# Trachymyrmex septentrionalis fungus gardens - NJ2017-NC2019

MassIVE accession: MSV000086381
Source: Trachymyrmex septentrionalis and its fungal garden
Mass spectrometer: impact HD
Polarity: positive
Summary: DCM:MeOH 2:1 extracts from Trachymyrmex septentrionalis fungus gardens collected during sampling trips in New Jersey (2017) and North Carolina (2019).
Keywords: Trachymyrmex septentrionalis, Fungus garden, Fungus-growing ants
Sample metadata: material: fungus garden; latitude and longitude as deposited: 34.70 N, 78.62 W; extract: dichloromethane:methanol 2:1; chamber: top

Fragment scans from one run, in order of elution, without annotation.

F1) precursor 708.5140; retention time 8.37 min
mz: [439.1967, 440.1997, 495.2625, 496.2662, 497.2682, 551.3265, 552.3305, 553.3344, 607.3901, 608.3937, 609.3992, 663.4540, 664.4577, 665.4616]
abundance: [17, 4, 91, 29, 4, 100, 37, 8, 94, 38, 9, 70, 32, 7]

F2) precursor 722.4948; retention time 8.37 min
mz: [439.1983, 495.2623, 496.2660, 551.3268, 552.3297, 607.3904, 608.3937, 663.4542, 664.4585, 685.4374, 686.4408]
abundance: [4, 23, 7, 23, 9, 20, 9, 13, 6, 100, 31]

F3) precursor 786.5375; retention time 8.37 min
mz: [123.0611, 124.0571, 125.0586, 439.2023, 495.2617, 496.2660, 551.3265, 552.3309, 553.3325, 607.3893, 608.3930, 609.3968, 663.4534, 664.4581, 665.4644]
abundance: [3, 100, 9, 3, 26, 8, 29, 14, 3, 32, 14, 4, 23, 12, 3]

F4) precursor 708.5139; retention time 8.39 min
mz: [439.1984, 440.2000, 495.2628, 496.2657, 497.2682, 551.3273, 552.3301, 553.3328, 607.3907, 608.3939, 609.3981, 663.4545, 664.4576, 665.4609]
abundance: [16, 6, 96, 30, 6, 100, 40, 8, 98, 45, 8, 71, 32, 7]

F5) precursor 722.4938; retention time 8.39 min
mz: [439.1981, 495.2619, 496.2656, 551.3265, 552.3295, 607.3909, 608.3932, 663.4544, 664.4581, 685.4368, 686.4406]
abundance: [4, 22, 7, 26, 9, 21, 9, 13, 7, 100, 28]

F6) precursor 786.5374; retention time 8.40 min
mz: [122.0673, 123.0624, 124.0575, 125.0584, 439.1977, 495.2622, 496.2641, 551.3264, 552.3291, 553.3355, 607.3903, 608.3949, 663.4531, 664.4583]
abundance: [4, 4, 100, 9, 5, 24, 8, 36, 14, 3, 35, 15, 26, 12]

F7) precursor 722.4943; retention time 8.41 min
mz: [439.1980, 495.2626, 496.2666, 551.3266, 552.3302, 607.3913, 608.3951, 663.4548, 664.4584, 685.4376, 686.4409]
abundance: [5, 28, 8, 26, 10, 23, 10, 14, 7, 100, 30]

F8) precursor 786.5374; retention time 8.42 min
mz: [122.0666, 124.0575, 125.0585, 439.1997, 495.2627, 496.2660, 551.3271, 552.3290, 607.3913, 608.3941, 663.4539, 664.4562, 665.4606]
abundance: [4, 100, 9, 4, 30, 9, 37, 13, 34, 16, 26, 13, 4]

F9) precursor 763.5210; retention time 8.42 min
mz: [101.0379, 102.0413, 102.0946, 495.2628, 551.3248, 607.3933, 663.4633, 664.4577]
abundance: [100, 7, 17, 11, 10, 8, 6, 4]

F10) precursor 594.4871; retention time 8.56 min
mz: [170.0916, 237.0986, 285.1588, 311.2841, 312.3162, 338.3259, 340.3439, 440.3788, 532.4418, 547.2745, 591.4321, 591.4817, 592.3075, 592.4927, 594.4879]
abundance: [2, 2, 1, 1, 3, 2, 2, 3, 2, 2, 1, 2, 2, 3, 100]

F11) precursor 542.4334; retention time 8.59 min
mz: [119.0540, 123.0854, 209.0573, 235.1145, 237.0918, 256.2475, 257.2505, 266.2702, 283.2503, 284.2535, 284.2818, 311.2820, 479.4933, 539.2509, 539.4346, 540.4319, 540.5317, 542.4326]
abundance: [2, 4, 3, 2, 3, 21, 9, 3, 14, 4, 11, 19, 3, 3, 3, 4, 31, 100]

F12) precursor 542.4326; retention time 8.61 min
mz: [107.0575, 109.0284, 256.2456, 257.2507, 283.2483, 284.2813, 285.2860, 302.2921, 311.2822, 312.2781, 422.3708, 479.5035, 539.0925, 539.4529, 540.4402, 540.4785, 540.5342, 542.4327]
abundance: [2, 2, 18, 3, 9, 8, 3, 3, 19, 2, 3, 3, 2, 3, 2, 2, 23, 100]

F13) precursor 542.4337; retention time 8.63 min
mz: [107.0539, 109.0707, 121.0723, 197.0607, 237.0931, 256.2487, 257.2545, 274.2575, 283.2507, 284.2831, 311.2828, 312.2859, 524.4250, 539.4595, 539.5226, 540.4087, 540.5319, 542.4340]
abundance: [1, 2, 2, 1, 2, 16, 2, 2, 5, 10, 8, 3, 1, 3, 1, 2, 18, 100]

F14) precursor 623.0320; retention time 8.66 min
mz: [125.9624, 287.9397, 290.9159, 331.9426, 351.9501, 393.9630, 413.9704, 415.9691, 455.9832, 457.9766, 475.9875, 477.9865, 478.9774, 540.0045, 541.0012, 558.0153, 621.5040, 623.0312]
abundance: [4, 4, 5, 7, 7, 25, 14, 10, 14, 7, 18, 32, 5, 85, 11, 23, 5, 100]

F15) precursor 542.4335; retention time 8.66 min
mz: [95.0511, 120.0492, 176.0825, 177.1415, 256.2476, 257.2488, 283.2512, 284.2520, 284.2815, 285.2818, 295.1358, 311.2840, 312.2892, 539.4872, 540.4276, 540.4658, 540.5315, 542.4327]
abundance: [1, 2, 2, 1, 12, 2, 3, 1, 4, 2, 1, 6, 2, 3, 2, 2, 16, 100]

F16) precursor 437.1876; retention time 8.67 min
mz: [100.0798, 114.0951, 123.0109, 193.0576, 209.0589, 210.0628, 237.0948, 368.3774, 435.2158, 437.1868]
abundance: [8, 9, 6, 7, 6, 5, 5, 6, 8, 100]

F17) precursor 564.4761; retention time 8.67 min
mz: [121.0708, 141.0870, 271.2246, 282.2652, 283.2449, 284.2804, 311.2829, 450.3708, 451.3737, 464.3806, 480.3847, 546.4589, 561.3919, 561.5314, 562.3988, 562.4691, 562.5293, 564.4774]
abundance: [5, 6, 6, 6, 5, 9, 6, 17, 8, 8, 9, 13, 8, 6, 7, 13, 6, 100]

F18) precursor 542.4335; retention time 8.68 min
mz: [109.0704, 120.0492, 193.0606, 195.0814, 202.1001, 229.1797, 256.2483, 257.2512, 274.2571, 282.2736, 283.2494, 284.2780, 311.2826, 312.2855, 524.4270, 539.4528, 540.5338, 542.4342]
abundance: [1, 3, 1, 1, 1, 1, 9, 2, 2, 1, 5, 6, 9, 3, 1, 1, 11, 100]

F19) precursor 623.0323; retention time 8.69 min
mz: [289.9287, 331.9447, 333.9397, 351.9481, 353.9446, 393.9600, 395.9602, 413.9706, 415.9693, 455.9815, 457.9779, 475.9896, 477.9843, 478.9727, 540.0038, 541.0090, 558.0146, 623.0295]
abundance: [4, 12, 4, 6, 4, 16, 5, 12, 14, 15, 7, 18, 32, 5, 90, 12, 28, 100]

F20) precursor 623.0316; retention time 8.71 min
mz: [269.9228, 289.9305, 291.9227, 331.9440, 351.9519, 373.9563, 393.9644, 413.9683, 415.9655, 455.9852, 457.9771, 475.9892, 477.9856, 540.0039, 541.0082, 558.0135, 620.4355, 623.0327]
abundance: [4, 7, 4, 12, 6, 5, 21, 11, 10, 16, 10, 18, 32, 89, 7, 31, 5, 100]

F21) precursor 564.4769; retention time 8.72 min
mz: [121.0732, 208.1878, 245.2110, 283.2377, 284.2804, 312.3146, 450.3631, 451.3687, 464.3812, 465.3770, 480.3795, 481.3806, 546.4666, 561.3860, 561.5223, 562.4608, 562.5098, 564.4763]
abundance: [6, 10, 5, 5, 8, 6, 7, 6, 20, 9, 10, 7, 7, 6, 10, 14, 8, 100]

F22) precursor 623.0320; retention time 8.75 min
mz: [289.9311, 331.9420, 351.9484, 353.9449, 393.9637, 413.9673, 415.9637, 416.9464, 455.9833, 457.9833, 475.9892, 477.9888, 478.9793, 540.0040, 541.0042, 558.0173, 620.4307, 623.0308]
abundance: [6, 10, 7, 5, 23, 13, 11, 5, 20, 6, 17, 32, 6, 92, 7, 26, 5, 100]

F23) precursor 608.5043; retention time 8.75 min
mz: [121.0740, 133.0742, 135.0886, 177.1385, 221.0982, 333.1632, 422.3715, 423.3732, 437.1856, 440.3742, 441.3942, 576.4733, 605.4066, 605.5092, 605.5535, 606.4092, 606.5087, 608.5039]
abundance: [2, 2, 1, 1, 1, 1, 2, 1, 1, 1, 1, 1, 4, 2, 1, 1, 3, 100]

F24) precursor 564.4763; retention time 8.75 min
mz: [95.0536, 121.0695, 135.0879, 208.1851, 284.2804, 312.3122, 450.3656, 451.3687, 464.3842, 465.3867, 480.3770, 546.4711, 547.4666, 561.3915, 561.5284, 562.4083, 562.4529, 564.4760]
abundance: [6, 7, 8, 9, 9, 6, 9, 6, 11, 7, 7, 7, 8, 8, 6, 6, 12, 100]

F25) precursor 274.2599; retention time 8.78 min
mz: [70.0251, 88.0395, 100.0430, 153.0486, 212.2193, 230.2278, 254.2324, 256.2482, 272.2473, 274.2596]
abundance: [5, 11, 7, 4, 4, 4, 10, 10, 5, 100]

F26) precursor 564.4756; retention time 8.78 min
mz: [133.0732, 147.0917, 201.1412, 208.1873, 284.2820, 311.2845, 312.3162, 440.3870, 450.3621, 464.3836, 465.3831, 480.3802, 546.4705, 561.3173, 561.5242, 562.3985, 562.4596, 564.4752]
abundance: [5, 7, 9, 11, 9, 11, 6, 5, 11, 26, 8, 10, 9, 5, 8, 5, 14, 100]

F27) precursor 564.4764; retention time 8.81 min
mz: [121.0710, 123.0896, 141.0884, 208.1878, 236.2157, 264.2532, 282.2676, 284.2823, 450.3686, 464.3807, 465.3826, 466.4074, 480.3782, 536.4828, 561.5239, 562.4620, 562.5193, 564.4783]
abundance: [10, 7, 14, 22, 10, 11, 7, 9, 15, 23, 14, 8, 11, 8, 21, 20, 10, 100]

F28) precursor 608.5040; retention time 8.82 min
mz: [109.0693, 186.1259, 209.0575, 257.2127, 349.1501, 422.3815, 438.1915, 466.4151, 576.4811, 605.4193, 605.5046, 606.4772, 606.5072, 606.5438, 608.5032]
abundance: [1, 2, 1, 1, 1, 1, 1, 1, 1, 1, 2, 1, 1, 1, 100]

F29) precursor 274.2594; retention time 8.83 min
mz: [88.0404, 102.0570, 106.0542, 212.2189, 230.2325, 254.2303, 256.2474, 257.2454, 274.2599]
abundance: [21, 8, 9, 8, 10, 12, 27, 5, 100]

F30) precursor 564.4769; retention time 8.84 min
mz: [141.0863, 161.1082, 181.0609, 208.1871, 245.2102, 281.2116, 282.2678, 283.2453, 311.2858, 312.3171, 440.3822, 450.3717, 464.3819, 546.4687, 561.5209, 562.4587, 562.5096, 564.4747]
abundance: [8, 6, 7, 14, 6, 8, 7, 6, 16, 7, 8, 13, 26, 8, 11, 7, 7, 100]

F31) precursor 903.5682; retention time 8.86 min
mz: [460.2176, 492.2429, 515.2385, 516.2418, 519.2294, 520.2448, 548.2754, 575.2657, 576.2712, 591.2596, 606.2835, 607.2884, 661.3041, 662.3010, 885.5613, 886.5643, 887.5675, 903.5703]
abundance: [9, 11, 7, 7, 10, 31, 8, 24, 15, 7, 22, 17, 33, 12, 25, 26, 12, 100]

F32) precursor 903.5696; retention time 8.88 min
mz: [492.2507, 515.2457, 519.2338, 520.2435, 548.2745, 575.2613, 576.2668, 591.2574, 593.2792, 606.2800, 607.2847, 661.3059, 662.3103, 885.5529, 886.5666, 887.5552, 901.5533, 903.5667]
abundance: [10, 11, 23, 33, 9, 39, 13, 15, 10, 24, 17, 39, 21, 23, 21, 11, 11, 100]

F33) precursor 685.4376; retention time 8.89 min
mz: [149.0141, 252.2481, 264.2551, 265.2385, 282.2649, 283.2679, 300.2766, 359.0232, 384.3763, 429.0793, 648.6299, 666.6398, 667.6427, 668.6418, 683.4277, 683.5663, 683.6407, 685.4374]
abundance: [2, 3, 6, 5, 16, 3, 9, 4, 4, 4, 3, 12, 5, 2, 3, 6, 3, 100]

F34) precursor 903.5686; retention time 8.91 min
mz: [460.2213, 515.2397, 519.2349, 520.2481, 521.2541, 548.2699, 575.2619, 576.2675, 591.2598, 593.2784, 606.2821, 607.2839, 661.3051, 662.3088, 885.5531, 886.5605, 901.5544, 903.5739]
abundance: [10, 14, 8, 24, 8, 9, 39, 22, 16, 11, 22, 13, 32, 16, 21, 20, 9, 100]

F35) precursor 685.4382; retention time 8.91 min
mz: [73.0100, 237.0891, 251.1079, 264.2529, 265.2554, 266.2374, 282.2649, 300.2799, 359.0172, 429.0884, 666.6395, 667.6442, 682.5233, 682.5708, 683.3656, 683.4290, 683.5759, 685.4377]
abundance: [3, 3, 2, 4, 4, 3, 15, 5, 3, 2, 14, 4, 2, 3, 3, 2, 9, 100]

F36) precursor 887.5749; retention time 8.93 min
mz: [473.2350, 575.2594, 576.2632, 592.2736, 593.2722, 610.2705, 827.5540, 828.5580, 870.5732, 885.5536, 887.5724]
abundance: [1, 2, 2, 1, 3, 1, 4, 2, 1, 2, 100]

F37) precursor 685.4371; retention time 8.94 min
mz: [121.0708, 123.0135, 264.2524, 265.2426, 282.2635, 283.2676, 300.2761, 384.3813, 429.0849, 648.6311, 666.6432, 667.6351, 682.3016, 682.5502, 682.6324, 683.5671, 683.6178, 685.4378]
abundance: [3, 6, 5, 3, 13, 4, 4, 3, 3, 3, 7, 5, 4, 6, 3, 3, 4, 100]

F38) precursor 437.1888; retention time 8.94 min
mz: [100.0776, 114.0971, 209.0568, 237.0947, 251.1101, 265.0858, 293.1591, 301.1754, 435.2193, 435.3117, 437.1863]
abundance: [9, 5, 7, 5, 6, 5, 5, 5, 6, 5, 100]

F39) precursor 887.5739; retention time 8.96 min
mz: [515.2526, 516.2442, 533.2549, 575.2656, 576.2598, 591.2689, 592.2687, 593.2750, 827.5536, 828.5687, 869.5493, 887.5735]
abundance: [1, 1, 2, 3, 2, 1, 2, 2, 3, 2, 1, 100]

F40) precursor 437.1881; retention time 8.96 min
mz: [100.0766, 237.0988, 319.2084, 435.2097, 435.2631, 437.1871]
abundance: [8, 4, 5, 4, 4, 100]

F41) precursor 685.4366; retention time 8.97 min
mz: [235.1146, 243.1193, 264.2500, 265.2412, 282.2661, 300.2779, 648.6201, 666.6391, 667.6518, 682.5749, 683.5815, 685.4355]
abundance: [3, 4, 3, 3, 13, 6, 4, 17, 4, 4, 8, 100]

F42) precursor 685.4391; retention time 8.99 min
mz: [121.0693, 205.0838, 237.0882, 264.2556, 282.2649, 283.2693, 300.2772, 320.2155, 355.1253, 384.3817, 620.4285, 666.6396, 683.4459, 683.5668, 683.6326, 685.4390]
abundance: [3, 3, 4, 3, 15, 4, 4, 3, 3, 4, 3, 6, 4, 5, 4, 100]

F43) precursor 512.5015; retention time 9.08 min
mz: [81.0328, 101.0379, 123.0119, 197.0581, 228.2144, 256.2466, 257.2511, 274.2578, 283.2499, 284.2524, 311.2813, 337.2988, 338.2997, 450.4594, 491.4917, 509.4515, 510.4526, 512.5026]
abundance: [6, 7, 8, 6, 9, 100, 21, 8, 65, 14, 7, 16, 7, 7, 6, 40, 18, 81]

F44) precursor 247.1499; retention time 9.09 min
mz: [107.0280, 124.0576, 148.0598, 149.0610, 165.0892, 189.0922]
abundance: [8, 100, 20, 4, 10, 5]

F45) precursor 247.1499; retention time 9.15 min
mz: [83.0233, 107.0283, 124.0574, 125.0611, 148.0612, 165.0885, 189.0928]
abundance: [4, 7, 100, 7, 31, 10, 4]

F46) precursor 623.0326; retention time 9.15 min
mz: [289.9292, 331.9453, 333.9398, 351.9520, 393.9632, 395.9580, 413.9703, 415.9659, 455.9827, 457.9773, 475.9891, 477.9854, 478.9858, 540.0037, 541.0083, 558.0131, 620.4282, 623.0308]
abundance: [8, 7, 5, 6, 15, 4, 13, 10, 15, 6, 17, 26, 4, 79, 11, 22, 5, 100]

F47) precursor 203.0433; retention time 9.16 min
mz: [116.0182, 159.0681, 161.0709, 163.0094, 164.0115, 170.0587, 188.0194, 189.0187, 203.0429]
abundance: [5, 11, 4, 8, 6, 7, 17, 4, 100]

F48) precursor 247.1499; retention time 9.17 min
mz: [83.0245, 107.0286, 124.0572, 125.0596, 148.0605, 165.0893, 189.0937]
abundance: [4, 5, 100, 6, 24, 12, 4]

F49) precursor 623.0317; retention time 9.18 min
mz: [287.9333, 289.9294, 331.9431, 351.9517, 373.9587, 393.9618, 395.9561, 413.9705, 415.9664, 455.9831, 457.9760, 475.9880, 477.9854, 540.0032, 541.0037, 558.0146, 620.4290, 623.0314]
abundance: [4, 5, 10, 8, 4, 19, 5, 10, 13, 16, 5, 22, 34, 89, 10, 28, 6, 100]

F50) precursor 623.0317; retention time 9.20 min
mz: [287.9337, 289.9288, 290.9150, 329.9472, 331.9428, 351.9496, 393.9635, 413.9688, 415.9648, 455.9821, 457.9801, 475.9901, 477.9844, 540.0035, 541.0047, 558.0139, 620.4340, 623.0311]
abundance: [5, 6, 4, 6, 12, 8, 22, 12, 13, 19, 6, 21, 35, 88, 9, 31, 7, 100]

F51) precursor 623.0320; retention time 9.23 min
mz: [269.9212, 329.9472, 331.9425, 333.9393, 351.9501, 393.9633, 413.9702, 415.9638, 455.9822, 457.9787, 475.9893, 477.9849, 478.9824, 540.0031, 541.0064, 558.0156, 620.4278, 623.0312]
abundance: [6, 4, 12, 5, 8, 20, 11, 11, 16, 5, 18, 37, 5, 85, 11, 25, 6, 100]

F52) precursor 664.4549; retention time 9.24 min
mz: [121.0721, 136.0341, 158.9398, 184.8659, 200.9306, 226.9311, 252.8582, 352.3828, 396.2054, 495.2629, 622.0324, 662.3793, 662.4368, 662.6216, 664.4583]
abundance: [4, 10, 12, 9, 5, 15, 4, 5, 7, 6, 9, 4, 7, 5, 100]

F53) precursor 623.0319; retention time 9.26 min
mz: [269.9233, 289.9302, 291.9247, 331.9423, 351.9518, 353.9492, 393.9634, 413.9685, 415.9674, 455.9807, 457.9773, 475.9888, 477.9850, 478.9868, 540.0046, 541.0070, 558.0152, 623.0308]
abundance: [5, 5, 5, 8, 8, 4, 19, 14, 9, 19, 6, 17, 38, 4, 85, 9, 26, 100]

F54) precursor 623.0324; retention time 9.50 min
mz: [269.9230, 289.9297, 290.9131, 291.9259, 331.9424, 351.9518, 353.9462, 393.9627, 413.9701, 415.9648, 455.9821, 457.9778, 475.9880, 477.9848, 540.0039, 541.0054, 558.0151, 623.0320]
abundance: [5, 6, 4, 5, 12, 8, 4, 20, 14, 12, 18, 5, 20, 36, 88, 10, 29, 100]

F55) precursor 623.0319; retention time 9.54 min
mz: [289.9280, 290.9142, 331.9423, 351.9497, 353.9446, 393.9626, 413.9705, 415.9653, 455.9818, 457.9785, 475.9894, 477.9848, 540.0040, 541.0059, 558.0147, 623.0319]
abundance: [5, 4, 9, 6, 4, 18, 12, 11, 16, 5, 17, 30, 80, 11, 28, 100]

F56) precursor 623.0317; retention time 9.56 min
mz: [289.9293, 291.9243, 331.9433, 351.9495, 353.9447, 393.9627, 395.9596, 413.9698, 415.9666, 455.9818, 457.9774, 475.9900, 477.9842, 540.0038, 541.0052, 558.0142, 623.0313]
abundance: [6, 4, 8, 7, 4, 17, 4, 12, 11, 16, 5, 19, 30, 81, 10, 27, 100]

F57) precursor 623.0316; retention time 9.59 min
mz: [289.9287, 290.9131, 291.9249, 331.9434, 351.9498, 393.9631, 413.9701, 415.9659, 455.9821, 457.9792, 475.9895, 477.9857, 478.9851, 540.0034, 541.0062, 558.0150, 623.0316]
abundance: [5, 4, 4, 9, 7, 18, 12, 11, 17, 5, 19, 31, 4, 83, 9, 28, 100]

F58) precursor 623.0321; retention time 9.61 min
mz: [269.9220, 287.9337, 289.9291, 331.9436, 333.9380, 351.9501, 393.9631, 413.9701, 415.9654, 455.9831, 457.9791, 475.9898, 477.9860, 478.9866, 540.0042, 541.0084, 558.0157, 623.0322]
abundance: [4, 4, 8, 11, 4, 8, 21, 14, 12, 18, 6, 21, 36, 4, 91, 9, 32, 100]

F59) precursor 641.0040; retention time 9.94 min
mz: [602.0265, 603.0221, 622.0250]
abundance: [100, 17, 16]
